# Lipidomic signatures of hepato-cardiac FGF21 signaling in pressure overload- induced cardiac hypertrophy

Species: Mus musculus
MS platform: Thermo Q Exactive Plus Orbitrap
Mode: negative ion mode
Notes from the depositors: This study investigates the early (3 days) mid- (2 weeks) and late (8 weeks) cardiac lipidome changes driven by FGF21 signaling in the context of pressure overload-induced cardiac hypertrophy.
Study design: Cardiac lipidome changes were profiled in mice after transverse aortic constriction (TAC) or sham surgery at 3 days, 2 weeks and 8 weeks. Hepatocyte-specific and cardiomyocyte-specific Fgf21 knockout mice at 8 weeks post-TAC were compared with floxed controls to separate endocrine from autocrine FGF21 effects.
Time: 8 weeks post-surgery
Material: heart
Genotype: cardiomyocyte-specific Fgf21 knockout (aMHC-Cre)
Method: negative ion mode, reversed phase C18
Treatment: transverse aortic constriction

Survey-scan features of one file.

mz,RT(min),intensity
475.0221,8.25,6.0e4
172.0967,8.26,3.7e5
843.5936,8.26,1.4e5
909.4591,8.26,1.0e5
315.0076,8.26,6.4e4
308.9980,8.26,6.0e4
233.0037,8.27,8.9e4
241.0101,8.28,8.9e4
236.9953,8.28,7.6e4
744.5357,8.28,6.8e4
696.4883,8.28,6.2e4
599.5010,8.29,2.2e5
291.0074,8.29,9.0e4
363.0094,8.29,6.0e4
519.0265,8.30,8.4e4
152.9956,8.30,8.1e4
455.0141,8.30,7.3e4
509.0242,8.30,6.7e4
389.0060,8.30,6.5e4
505.0120,8.30,6.4e4
499.0214,8.30,6.0e4
397.0309,8.30,6.0e4
178.8574,8.31,9.0e4
433.0115,8.31,6.7e4
860.4545,8.32,1.9e5
809.5536,8.32,1.1e5
938.4107,8.32,9.8e4
513.0188,8.32,7.4e4
517.0310,8.32,7.3e4
572.4818,8.32,6.8e4
941.4736,8.32,6.7e4
935.4111,8.32,6.5e4
862.5609,8.32,6.5e4
871.5825,8.34,2.1e5
200.9971,8.34,9.3e4
202.9928,8.34,7.6e4
936.4114,8.34,7.3e4
541.0505,8.34,6.1e4
844.5644,8.36,2.6e5
968.5698,8.36,2.3e5
177.8588,8.36,1.7e5
726.6456,8.36,8.6e4
214.8506,8.36,7.4e4
289.0118,8.36,7.4e4
545.0255,8.36,7.3e4
264.9906,8.36,7.0e4
715.0416,8.36,6.0e4
808.5503,8.37,2.1e5
726.5354,8.37,1.8e5
1002.5226,8.37,1.3e5
206.8498,8.37,1.1e5
349.0132,8.37,1.0e5
299.0162,8.37,8.0e4
641.0447,8.37,6.7e4
515.0149,8.37,6.7e4
284.9998,8.37,6.2e4
281.0054,8.37,6.0e4
1003.5220,8.39,2.1e5
767.5437,8.39,1.4e5
212.8485,8.39,1.4e5
511.0394,8.39,1.1e5
267.0095,8.39,9.5e4
176.8579,8.39,8.3e4
615.0464,8.39,7.1e4
222.9993,8.39,6.9e4
240.9900,8.39,6.6e4
281.0252,8.39,6.6e4
509.0437,8.39,6.3e4
922.5798,8.40,1.1e5
381.0198,8.40,9.4e4
182.8553,8.40,9.3e4
317.0065,8.40,7.1e4
395.0352,8.40,6.0e4
766.5401,8.42,2.8e5
363.0291,8.42,6.5e4
804.5555,8.43,2.5e5
913.5821,8.43,1.9e5
331.0221,8.43,1.0e5
231.0054,8.43,9.0e4
551.0333,8.43,6.9e4
150.8881,8.44,9.7e4
212.9972,8.44,8.3e4
179.8557,8.46,8.4e4
170.9897,8.46,6.8e4
210.8477,8.47,9.7e4
791.2663,8.48,1.5e5
834.5663,8.50,1.5e5
789.8104,8.52,2.1e5
197.7625,8.52,7.9e4
846.5505,8.53,3.5e5
938.4709,8.53,2.8e5
327.2329,8.53,2.4e5
283.2641,8.53,2.1e5
791.2770,8.53,1.7e5
858.5276,8.54,2.3e5
908.4656,8.56,1.3e5
419.2572,8.56,1.2e5
750.5366,8.57,4.0e5
463.0224,8.57,1.5e5
916.4810,8.57,1.5e5
214.8507,8.57,1.2e5
176.8577,8.57,1.1e5
178.8575,8.58,2.8e5
801.6131,8.58,2.8e5
859.5315,8.59,1.1e5
939.4700,8.61,4.3e5
180.8584,8.61,3.7e5
174.8598,8.61,2.5e5
177.8588,8.61,2.4e5
746.6154,8.61,2.0e5
212.8486,8.61,1.9e5
182.8555,8.61,1.8e5
182.8604,8.61,1.3e5
726.6457,8.61,1.3e5
209.8489,8.61,1.2e5
176.8583,8.61,1.1e5
240.8250,8.61,1.1e5
244.8228,8.61,1.1e5
698.5141,8.61,1.0e5
700.5302,8.61,1.0e5
152.9956,8.61,8.8e4
212.8450,8.61,8.0e4
331.0228,8.61,7.2e4
334.8554,8.61,6.8e4
876.4785,8.61,6.4e4
509.0441,8.61,6.3e4
875.4758,8.61,6.2e4
200.8579,8.63,2.8e5
210.8480,8.63,1.4e5
848.4551,8.63,1.3e5
243.8240,8.63,1.2e5
150.8883,8.63,9.5e4
339.0086,8.63,8.7e4
211.8493,8.63,7.5e4
336.8561,8.63,7.1e4
257.0050,8.63,6.6e4
224.9978,8.63,6.3e4
545.0428,8.63,6.0e4
333.8566,8.63,6.0e4
736.5300,8.65,2.3e5
871.5828,8.65,8.5e4
906.6243,8.65,7.7e4
212.9973,8.65,7.1e4
774.5452,8.66,2.8e5
778.5611,8.66,2.1e5
403.0217,8.66,7.2e4
397.0310,8.66,7.1e4
199.8502,8.66,6.9e4
230.9874,8.66,6.7e4
569.0244,8.66,6.7e4
369.0361,8.66,6.6e4
206.9878,8.66,6.0e4
893.6115,8.67,2.7e5
818.5718,8.67,1.5e5
763.6040,8.67,1.2e5
850.5615,8.67,1.1e5
242.9057,8.67,1.0e5
351.0092,8.67,9.9e4
447.0277,8.67,8.4e4
401.0062,8.67,7.9e4
305.0232,8.67,7.8e4
289.0118,8.67,7.1e4
222.9994,8.67,6.7e4
421.0118,8.67,6.7e4
722.5041,8.67,6.4e4
631.0414,8.67,6.3e4
353.0048,8.67,6.1e4
393.0203,8.67,6.0e4
861.5939,8.68,1.2e5
625.5168,8.68,1.1e5
497.0247,8.68,8.6e4
219.0044,8.68,6.4e4
777.6137,8.72,2.8e5
762.5454,8.72,1.7e5
772.5955,8.72,6.8e4
583.0398,8.72,6.7e4
230.9874,8.72,6.3e4
789.6145,8.72,6.0e4
200.9392,8.73,2.1e5
838.5973,8.73,1.5e5
792.5774,8.73,1.4e5
356.9994,8.73,6.6e4
164.8943,8.75,3.0e5
206.9417,8.75,2.3e5
341.0042,8.75,1.1e5
726.5458,8.75,8.4e4
391.0029,8.75,7.0e4
611.0343,8.75,7.0e4
565.0488,8.75,6.8e4
309.1747,8.75,6.4e4
230.9312,8.75,6.3e4
184.8887,8.76,3.2e5
784.5505,8.76,9.1e4
175.8877,8.76,7.9e4
834.6046,8.78,2.0e5
839.6001,8.78,7.8e4
154.9913,8.78,6.7e4
770.5720,8.79,4.2e5
198.9409,8.79,3.3e5
821.5681,8.79,1.3e5
